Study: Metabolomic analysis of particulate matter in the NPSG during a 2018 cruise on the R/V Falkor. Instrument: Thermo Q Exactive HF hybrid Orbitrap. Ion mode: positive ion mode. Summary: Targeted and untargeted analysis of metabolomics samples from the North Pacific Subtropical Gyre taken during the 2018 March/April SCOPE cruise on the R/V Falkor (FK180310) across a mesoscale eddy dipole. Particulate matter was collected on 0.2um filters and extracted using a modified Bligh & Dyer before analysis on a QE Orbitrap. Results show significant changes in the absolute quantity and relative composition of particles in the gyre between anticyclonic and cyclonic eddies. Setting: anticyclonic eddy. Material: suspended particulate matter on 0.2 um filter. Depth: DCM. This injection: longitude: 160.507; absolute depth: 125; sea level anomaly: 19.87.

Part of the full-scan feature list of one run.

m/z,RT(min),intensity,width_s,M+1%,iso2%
240.023,9.69,8.8e4,16,-,-
187.097,9.69,8.6e4,210,-,-
191.107,9.69,3.9e4,17,-,-
96.089,9.69,3.8e4,8,-,-
228.160,9.69,3.8e4,35,-,-
132.066,9.69,3.7e4,9,-,-
200.043,9.69,3.4e4,19,-,-
156.077,9.70,1.5e5,17,-,-
250.129,9.70,1.0e5,207,-,-
217.107,9.70,9.4e4,220,-,-
269.011,9.70,9.0e4,195,-,-
148.106,9.70,8.2e4,99,-,-
151.075,9.70,8.1e4,468,-,-
121.065,9.70,8.1e4,197,-,-
201.039,9.70,5.5e4,11,-,-
244.118,9.70,4.7e4,46,-,-
227.018,9.70,4.4e4,28,-,-
231.983,9.70,4.3e4,11,-,-
165.064,9.70,4.2e4,11,-,-
195.069,9.70,3.7e4,4,-,-
280.139,9.70,3.6e4,15,-,-
201.076,9.70,3.4e4,6,-,-
179.997,9.70,3.4e4,8,-,-
72.045,9.70,3.1e4,4,-,-
91.055,9.72,2.3e5,538,-,-
189.076,9.72,6.9e4,54,-,-
137.133,9.74,3.9e4,9,-,-
184.105,9.74,3.4e4,19,-,-
139.087,9.74,3.3e4,14,-,-
335.189,9.74,3.1e4,6,-,-
171.065,9.75,1.4e5,212,-,-
153.055,9.75,1.3e5,379,-,-
130.047,9.75,1.2e5,21,-,-
166.086,9.75,6.9e4,404,-,-
250.111,9.75,6.5e4,16,-,-
98.069,9.75,5.9e4,503,-,-
188.092,9.75,5.5e4,72,-,-
196.097,9.75,4.6e4,34,-,-
272.149,9.75,4.5e4,28,-,-
303.959,9.75,4.0e4,11,-,-
232.191,9.75,3.6e4,11,-,-
267.122,9.75,3.6e4,8,-,-
295.190,9.75,3.2e4,6,-,-
111.044,9.77,1.4e5,488,-,-
173.081,9.77,6.7e4,108,-,-
120.066,9.78,8.8e4,27,-,-
304.212,9.78,4.5e4,20,-,-
225.123,9.78,3.6e4,27,-,-
390.249,9.78,3.2e4,11,-,-
230.139,9.81,8.9e4,383,-,-
140.047,9.81,7.3e4,12,-,-
175.112,9.81,4.4e4,12,-,-
336.326,9.81,4.0e4,13,-,-
275.071,9.83,1.7e5,13,-,-
203.092,9.83,5.9e4,186,-,-
327.180,9.83,3.7e4,15,-,-
197.081,9.83,3.0e4,13,-,-
228.123,9.86,7.7e4,81,-,-
132.102,9.87,2.2e5,637,-,-
109.076,9.87,2.1e5,4,-,-
103.087,9.87,2.1e5,4,-,-
272.970,9.87,2.0e5,194,-,-
204.910,9.87,1.5e5,4,-,-
140.082,9.87,1.4e5,5,-,-
99.056,9.87,1.3e5,87,-,-
127.087,9.87,1.3e5,6,-,-
113.071,9.87,1.3e5,6,-,-
125.071,9.87,1.2e5,532,-,-
126.066,9.87,1.1e5,207,-,-
146.092,9.87,1.0e5,13,-,-
122.072,9.87,1.0e5,5,-,-
125.108,9.87,8.1e4,548,-,-
138.055,9.87,7.8e4,6,-,-
85.077,9.87,7.7e4,9,-,-
166.098,9.87,7.2e4,48,-,-
100.087,9.87,6.8e4,34,-,-
98.061,9.87,6.1e4,370,-,-
165.114,9.87,5.6e4,144,-,-
138.938,9.87,4.5e4,17,-,-
96.045,9.87,4.2e4,156,-,-
172.116,9.87,4.1e4,30,-,-
234.077,9.87,4.0e4,12,-,-
171.077,9.87,3.6e4,6,-,-
283.116,9.87,3.5e4,8,-,-
93.070,9.89,1.4e5,505,-,-
111.069,9.89,8.4e4,13,-,-
302.160,9.89,6.1e4,336,-,-
218.103,9.89,5.8e4,110,-,-
167.143,9.89,5.0e4,209,-,-
225.149,9.89,4.4e4,40,-,-
143.107,9.89,4.3e4,124,-,-
159.117,9.89,4.0e4,16,-,-
147.984,9.89,3.6e4,7,-,-
110.105,9.89,3.3e4,12,-,-
141.001,9.89,3.0e4,7,-,-
185.081,9.90,1.3e5,366,-,-
229.144,9.90,1.1e5,476,-,-
174.113,9.90,7.9e4,203,-,-
334.222,9.90,6.0e4,115,-,-
241.155,9.90,5.3e4,201,-,-
228.131,9.90,5.2e4,32,-,-
414.989,9.90,4.1e4,19,-,-
87.056,9.90,3.9e4,34,-,-
107.050,9.90,3.8e4,25,-,-
418.244,9.90,3.7e4,21,-,-
137.133,9.90,3.6e4,15,-,-
438.270,9.90,3.3e4,21,-,-
149.133,9.92,4.0e4,23,-,-
102.055,9.92,3.7e4,7,-,-
112.040,9.92,3.6e4,26,-,-
155.070,9.94,1.5e5,504,-,-
181.086,9.94,1.2e5,429,-,-
202.108,9.94,9.7e4,30,-,-
212.128,9.94,8.8e4,300,-,-
131.070,9.94,8.2e4,212,-,-
258.134,9.94,6.5e4,213,-,-
329.158,9.94,5.4e4,125,-,-
236.149,9.94,4.1e4,23,-,-
221.117,9.94,3.4e4,9,-,-
131.053,9.95,6.0e4,11,-,-
93.041,9.95,4.1e4,56,-,-
225.123,9.95,4.0e4,5,-,-
303.959,9.95,3.7e4,8,-,-
346.186,9.95,3.6e4,15,-,-
139.087,9.97,4.2e4,15,-,-
96.089,9.97,4.1e4,14,-,-
275.149,9.98,4.1e4,22,-,-
322.186,10.00,1.4e5,201,-,-
282.118,10.00,6.2e4,14,-,-
133.060,10.00,6.1e4,13,-,-
153.127,10.00,5.2e4,200,-,-
149.060,10.00,4.3e4,215,-,-
324.202,10.01,1.1e5,198,-,-
242.139,10.01,6.4e4,136,-,-
191.107,10.01,4.3e4,10,-,-
201.039,10.01,3.9e4,9,-,-
136.076,10.01,3.7e4,21,-,-
133.061,10.04,7.2e4,11,-,-
83.050,10.04,5.3e4,432,-,-
308.207,10.04,5.1e4,39,-,-
122.547,10.04,3.8e4,29,-,-
378.249,10.04,3.5e4,8,-,-
62.982,10.06,2.3e5,25,-,-
204.123,10.06,2.0e5,40,-,-
157.086,10.06,1.3e5,534,-,-
376.143,10.06,1.0e5,10,-,-
246.170,10.06,9.8e4,211,-,-
377.133,10.06,9.7e4,12,-,-
288.181,10.06,9.2e4,372,-,-
124.038,10.06,8.6e4,198,-,-
352.197,10.06,7.9e4,87,-,-
151.070,10.06,7.6e4,14,-,-
241.107,10.06,7.2e4,327,-,-
337.153,10.06,7.1e4,11,-,-
89.042,10.06,6.6e4,12,-,-
137.060,10.06,5.2e4,376,-,-
257.102,10.06,5.0e4,36,-,-
207.138,10.06,4.8e4,75,-,-
418.244,10.06,4.7e4,179,-,-
85.077,10.06,4.4e4,20,-,-
226.144,10.06,4.2e4,12,-,-
450.270,10.06,4.0e4,16,-,-
251.164,10.06,4.0e4,121,-,-
138.055,10.06,3.8e4,8,-,-
140.079,10.06,3.2e4,6,-,-
113.060,10.07,2.3e5,538,-,-
336.202,10.07,2.3e5,205,17,-
334.186,10.07,2.2e5,449,-,-
125.060,10.07,2.0e5,561,-,-
278.160,10.07,1.9e5,208,-,-
292.175,10.07,1.6e5,210,-,-
276.144,10.07,1.3e5,210,-,-
380.228,10.07,1.3e5,200,-,-
320.207,10.07,1.3e5,203,-,-
378.212,10.07,1.2e5,203,-,-
392.228,10.07,1.2e5,203,-,-
308.170,10.07,1.2e5,204,-,-
264.144,10.07,1.1e5,203,-,-
371.187,10.07,1.1e5,12,-,-
348.202,10.07,1.1e5,211,-,-
167.071,10.07,1.0e5,368,-,-
364.233,10.07,9.9e4,199,-,-
285.030,10.07,9.6e4,61,-,-
360.150,10.07,8.1e4,12,-,-
285.170,10.07,7.9e4,363,-,-
332.207,10.07,7.9e4,205,-,-
244.155,10.07,7.7e4,328,-,-
168.044,10.07,7.0e4,127,-,-
102.046,10.07,6.6e4,11,-,-
382.244,10.07,6.6e4,114,-,-
316.212,10.07,6.5e4,144,-,-
420.259,10.07,6.5e4,92,-,-
338.217,10.07,6.5e4,121,-,-
180.102,10.07,6.3e4,146,-,-
368.228,10.07,6.0e4,77,-,-
269.175,10.07,6.0e4,442,-,-
152.107,10.07,5.9e4,363,-,-
365.106,10.07,5.8e4,10,-,-
350.181,10.07,5.7e4,206,-,-
316.176,10.07,5.6e4,112,-,-
